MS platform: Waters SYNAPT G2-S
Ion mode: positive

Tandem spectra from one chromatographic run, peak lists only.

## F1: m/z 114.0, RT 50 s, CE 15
91.9  100%

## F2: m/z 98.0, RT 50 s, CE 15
82.5  100%

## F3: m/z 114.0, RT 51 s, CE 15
58.1  20%, 58.2  32%, 63.7  13%, 66.0  100%, 70.8  16%, 79.0  44%, 86.4  35%, 95.7  13%, 107.3  36%, 108.7  13%, 109.8  18%

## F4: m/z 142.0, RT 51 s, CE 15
100.9  19%, 108.2  100%

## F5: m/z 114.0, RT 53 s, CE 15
73.3  100%, 108.1  77%, 114.0  35%

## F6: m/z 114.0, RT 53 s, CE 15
52.0  49%, 55.6  28%, 55.7  40%, 57.8  65%, 64.6  49%, 65.8  29%, 76.4  22%, 82.4  100%, 85.8  81%, 87.7  55%, 91.2  45%, 114.0  42%, 114.0  36%

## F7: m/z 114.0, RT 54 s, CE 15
72.9  100%

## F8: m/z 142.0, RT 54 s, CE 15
95.9  31%, 96.0  100%, 104.0  37%, 122.0  30%

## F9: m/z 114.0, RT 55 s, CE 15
53.2  31%, 58.1  17%, 64.7  29%, 91.0  81%, 91.1  53%, 111.3  100%, 113.7  33%

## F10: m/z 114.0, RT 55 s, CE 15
65.4  100%

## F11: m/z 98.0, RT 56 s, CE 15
77.5  57%, 80.7  54%, 88.0  57%, 91.8  100%

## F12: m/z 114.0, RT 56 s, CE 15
105.2  100%

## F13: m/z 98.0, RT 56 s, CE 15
98.2  100%

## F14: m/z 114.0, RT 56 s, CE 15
50.3  44%, 74.7  71%, 78.7  32%, 82.8  100%, 84.2  26%, 104.2  67%, 104.3  41%

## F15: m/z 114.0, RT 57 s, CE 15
53.1  71%, 72.9  100%, 99.0  86%

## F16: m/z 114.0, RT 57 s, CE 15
61.7  65%, 74.0  100%, 86.8  52%, 88.0  22%, 90.2  21%, 97.6  30%, 112.4  29%, 114.1  48%

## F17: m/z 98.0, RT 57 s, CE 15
77.1  100%

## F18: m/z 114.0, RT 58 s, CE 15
96.7  100%

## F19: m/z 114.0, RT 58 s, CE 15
54.3  57%, 55.1  25%, 55.8  19%, 56.0  16%, 63.1  100%, 75.1  42%, 77.8  20%, 99.3  17%, 102.4  17%

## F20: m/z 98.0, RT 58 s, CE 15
52.9  100%, 94.9  69%

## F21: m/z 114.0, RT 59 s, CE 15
64.2  52%, 64.5  28%, 66.8  33%, 71.6  33%, 82.0  30%, 82.2  57%, 100.8  36%, 102.7  100%, 103.5  33%, 109.2  41%, 111.9  70%

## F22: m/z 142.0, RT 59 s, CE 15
73.5  100%, 97.1  52%, 100.9  45%, 101.9  48%, 104.0  100%, 125.3  55%

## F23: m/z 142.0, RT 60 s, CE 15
99.0  100%, 101.9  60%, 105.0  31%, 132.4  33%

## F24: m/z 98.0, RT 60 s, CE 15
54.7  63%, 59.8  83%, 64.2  25%, 71.2  40%, 85.9  26%, 87.2  86%, 87.5  88%, 88.1  100%

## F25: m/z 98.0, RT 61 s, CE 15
52.0  29%, 52.8  20%, 53.9  87%, 65.5  19%, 75.8  29%, 76.2  45%, 80.6  100%, 83.1  20%, 87.2  21%

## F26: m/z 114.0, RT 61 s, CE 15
72.9  100%, 80.5  73%, 88.9  95%

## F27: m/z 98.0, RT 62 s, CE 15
54.8  29%, 64.9  100%, 95.0  31%

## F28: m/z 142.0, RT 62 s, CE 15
104.0  100%, 119.0  53%, 133.5  59%

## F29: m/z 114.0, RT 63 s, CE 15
113.7  100%

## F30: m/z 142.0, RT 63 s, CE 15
123.0  100%, 128.0  90%

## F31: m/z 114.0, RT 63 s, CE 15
52.3  79%, 79.5  37%, 90.5  76%, 105.2  45%, 106.0  68%, 114.0  100%

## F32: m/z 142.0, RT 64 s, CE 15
86.8  20%, 98.0  11%, 102.0  10%, 104.0  100%

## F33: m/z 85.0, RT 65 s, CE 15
51.5  54%, 72.9  100%

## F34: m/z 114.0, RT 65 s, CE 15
91.7  100%

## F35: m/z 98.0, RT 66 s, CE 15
81.1  100%

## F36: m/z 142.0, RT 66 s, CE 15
61.0  100%, 85.0  60%, 119.0  70%

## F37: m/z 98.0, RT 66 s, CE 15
58.7  23%, 64.2  47%, 65.7  24%, 68.0  42%, 74.7  100%, 76.8  47%, 81.6  24%, 82.8  48%, 83.5  32%, 91.6  79%

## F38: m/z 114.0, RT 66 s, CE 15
100.2  100%

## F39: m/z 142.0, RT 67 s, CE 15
98.0  100%

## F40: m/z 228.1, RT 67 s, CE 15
84.6  30%, 106.9  27%, 118.9  100%, 128.9  28%, 135.9  53%, 140.9  27%, 145.1  36%, 146.1  46%, 161.5  25%, 181.0  37%, 183.0  32%, 209.0  28%, 228.1  43%

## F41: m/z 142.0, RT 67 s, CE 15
101.0  53%, 104.0  100%

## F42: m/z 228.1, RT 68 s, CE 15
57.0  17%, 57.1  38%, 116.0  19%, 120.9  11%, 131.9  18%, 140.9  14%, 143.1  27%, 144.1  100%, 146.9  29%, 146.9  9%, 172.9  36%, 183.1  34%, 185.1  16%, 190.9  26%, 211.0  13%, 228.1  39%

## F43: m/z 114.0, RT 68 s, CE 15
52.1  83%, 77.7  87%, 104.3  100%, 111.6  70%

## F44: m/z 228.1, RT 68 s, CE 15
54.5  28%, 64.9  8%, 80.3  44%, 85.8  15%, 108.9  11%, 128.9  33%, 128.9  16%, 129.2  21%, 144.1  83%, 144.3  11%, 159.0  22%, 174.0  30%, 177.3  19%, 207.0  10%, 218.9  10%, 228.1  100%

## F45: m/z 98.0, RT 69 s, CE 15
64.7  100%

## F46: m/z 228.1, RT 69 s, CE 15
55.6  23%, 129.1  13%, 130.9  8%, 143.9  13%, 144.1  77%, 149.9  15%, 179.1  27%, 228.1  100%

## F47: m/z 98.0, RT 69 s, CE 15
50.0  53%, 70.3  31%, 74.3  28%, 80.1  29%, 82.3  100%, 94.3  16%, 94.4  62%

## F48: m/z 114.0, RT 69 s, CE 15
58.1  100%

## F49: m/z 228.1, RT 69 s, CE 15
118.1  31%, 127.9  25%, 139.0  18%, 144.1  100%, 152.9  57%, 155.6  30%, 163.4  56%, 224.1  46%, 228.1  29%, 228.2  24%

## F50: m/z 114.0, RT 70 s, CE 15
114.0  100%

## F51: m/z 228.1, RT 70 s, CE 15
55.9  21%, 59.1  48%, 86.1  37%, 106.9  16%, 128.9  62%, 132.9  27%, 140.9  100%, 141.1  21%, 144.1  19%, 150.9  59%, 156.9  45%, 157.1  49%, 168.4  43%, 187.1  27%, 201.8  42%, 225.5  41%

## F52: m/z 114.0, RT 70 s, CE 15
58.7  38%, 61.2  84%, 68.9  72%, 76.3  50%, 90.2  46%, 90.6  46%, 110.5  100%

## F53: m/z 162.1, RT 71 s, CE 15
81.0  8%, 85.0  16%, 97.1  17%, 100.6  7%, 102.1  22%, 102.5  13%, 103.0  12%, 103.1  7%, 110.0  10%, 124.9  10%, 162.1  100%, 162.3  18%

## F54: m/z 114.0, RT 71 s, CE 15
100.9  100%

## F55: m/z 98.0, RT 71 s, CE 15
98.1  100%

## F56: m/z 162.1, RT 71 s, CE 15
60.1  5%, 85.0  34%, 99.0  5%, 102.1  27%, 102.1  7%, 103.0  3%, 103.0  19%, 103.1  6%, 104.0  4%, 120.8  10%, 136.9  3%, 153.4  7%, 162.1  100%

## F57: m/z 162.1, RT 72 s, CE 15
59.1  3%, 66.1  2%, 83.7  3%, 85.0  10%, 96.5  2%, 101.9  2%, 102.0  4%, 102.1  31%, 102.2  3%, 102.2  4%, 103.0  56%, 103.1  4%, 103.2  3%, 105.0  4%, 107.0  3%, 112.2  3%, 162.1  100%, 162.2  2%

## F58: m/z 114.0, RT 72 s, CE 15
72.9  100%

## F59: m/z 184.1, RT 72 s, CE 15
50.0  100%, 83.9  33%, 99.0  14%, 99.0  26%

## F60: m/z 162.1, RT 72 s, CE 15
57.0  1%, 58.1  2%, 60.1  2%, 61.0  1%, 75.1  1%, 76.9  1%, 80.1  1%, 85.0  20%, 85.9  2%, 86.0  2%, 102.1  23%, 103.0  39%, 103.2  4%, 104.0  1%, 105.0  2%, 146.1  1%, 162.1  100%, 162.3  1%

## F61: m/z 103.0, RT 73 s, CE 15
84.9  100%

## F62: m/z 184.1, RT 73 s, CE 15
72.9  48%, 108.9  65%, 153.1  100%

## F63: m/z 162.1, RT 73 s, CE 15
54.2  1%, 59.1  1%, 60.1  5%, 85.0  18%, 86.0  1%, 98.1  1%, 102.1  32%, 103.0  34%, 104.0  1%, 105.7  1%, 145.7  1%, 162.1  100%, 162.4  1%, 162.5  1%

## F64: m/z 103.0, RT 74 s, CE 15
52.6  47%, 55.6  100%, 58.1  51%, 80.9  39%

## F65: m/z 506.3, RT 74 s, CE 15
125.0  58%, 126.0  4%, 184.1  100%, 185.1  4%, 185.1  4%, 185.1  3%, 345.2  12%, 346.2  2%

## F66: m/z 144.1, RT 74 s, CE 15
63.0  9%, 67.9  10%, 73.1  26%, 140.2  8%, 144.1  100%

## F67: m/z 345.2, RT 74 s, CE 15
100.1  26%, 102.1  39%, 125.0  96%, 125.0  20%, 125.5  12%, 128.9  25%, 141.0  24%, 172.9  17%, 184.1  100%, 184.1  15%, 200.1  12%, 202.9  16%, 220.8  21%, 223.0  27%, 244.1  20%, 246.9  14%, 267.3  33%, 323.5  15%

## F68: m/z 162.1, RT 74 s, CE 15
58.1  2%, 60.1  4%, 85.0  15%, 86.0  1%, 102.1  34%, 103.0  33%, 103.1  1%, 104.0  1%, 119.0  1%, 139.4  2%, 162.1  100%, 162.1  1%

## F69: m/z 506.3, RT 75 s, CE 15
125.0  52%, 126.0  3%, 184.1  100%, 185.1  5%, 345.2  8%, 404.1  2%

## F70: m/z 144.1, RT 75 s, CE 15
58.1  12%, 134.0  46%, 144.1  100%

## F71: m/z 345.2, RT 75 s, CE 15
112.9  6%, 119.1  20%, 125.0  49%, 126.0  7%, 134.9  7%, 148.9  7%, 178.9  7%, 184.1  100%, 186.9  16%, 188.1  7%, 202.8  6%, 206.9  7%, 238.1  14%, 243.9  10%, 262.9  13%, 263.9  5%, 284.8  19%, 304.9  5%

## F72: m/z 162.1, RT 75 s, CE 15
50.1  1%, 57.0  1%, 60.1  11%, 65.1  1%, 85.0  19%, 86.0  1%, 89.4  1%, 102.1  31%, 103.0  40%, 103.1  1%, 104.0  2%, 105.0  2%, 117.0  2%, 138.2  1%, 142.8  1%, 150.8  2%, 157.5  1%, 162.1  100%

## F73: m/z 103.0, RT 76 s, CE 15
71.7  100%

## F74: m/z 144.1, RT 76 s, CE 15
144.1  100%
